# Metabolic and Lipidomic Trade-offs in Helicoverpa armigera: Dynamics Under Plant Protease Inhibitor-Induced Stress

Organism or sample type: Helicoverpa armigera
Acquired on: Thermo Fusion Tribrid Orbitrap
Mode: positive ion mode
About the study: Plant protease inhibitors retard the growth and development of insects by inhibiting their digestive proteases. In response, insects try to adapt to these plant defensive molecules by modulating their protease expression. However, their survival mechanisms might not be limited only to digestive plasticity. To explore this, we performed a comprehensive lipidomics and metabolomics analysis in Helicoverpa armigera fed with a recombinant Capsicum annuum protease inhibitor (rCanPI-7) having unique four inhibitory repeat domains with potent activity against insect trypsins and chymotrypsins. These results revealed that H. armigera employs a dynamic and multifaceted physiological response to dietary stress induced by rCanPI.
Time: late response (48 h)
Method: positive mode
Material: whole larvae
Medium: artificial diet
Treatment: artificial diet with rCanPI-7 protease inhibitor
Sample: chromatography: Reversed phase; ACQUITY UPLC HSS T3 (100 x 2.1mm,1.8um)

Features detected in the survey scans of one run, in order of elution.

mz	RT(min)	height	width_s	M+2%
358.329	5.43	9.0e4	13	-
581.284	5.43	8.9e4	25	-
498.898	5.43	6.9e4	58	-
846.609	5.46	9.3e5	15	16
435.248	5.46	1.3e5	9	-
654.396	5.46	1.3e5	15	-
616.380	5.46	7.8e4	17	-
565.310	5.49	1.2e6	24	8
956.646	5.49	8.3e5	15	-
419.274	5.49	5.9e5	15	-
572.354	5.49	4.0e5	13	-
487.339	5.49	3.6e5	11	-
408.365	5.49	2.8e5	19	-
511.368	5.49	2.6e5	13	-
588.386	5.49	1.5e5	32	-
391.339	5.49	1.5e5	17	-
424.894	5.49	8.7e4	49	-
487.261	5.49	7.7e4	9	-
754.526	5.52	1.5e6	13	10
802.584	5.52	1.3e6	13	-
553.378	5.52	7.6e5	22	-
455.310	5.52	4.0e5	13	-
442.386	5.52	2.3e5	19	-
1088.724	5.52	2.2e5	13	25
681.393	5.52	1.7e5	11	-
958.652	5.52	1.6e5	15	-
1004.703	5.52	1.3e5	11	-
555.328	5.52	9.5e4	13	-
414.318	5.52	8.8e4	13	-
759.482	5.52	7.9e4	21	-
643.288	5.52	7.5e4	7	-
803.507	5.52	7.2e4	21	-
912.620	5.55	1.1e6	17	17
710.500	5.55	6.4e5	15	9
354.334	5.55	4.1e5	19	-
376.316	5.55	3.5e5	19	-
621.307	5.55	2.4e5	13	-
960.677	5.55	2.4e5	15	-
489.355	5.55	2.3e5	11	-
676.437	5.55	1.4e5	11	-
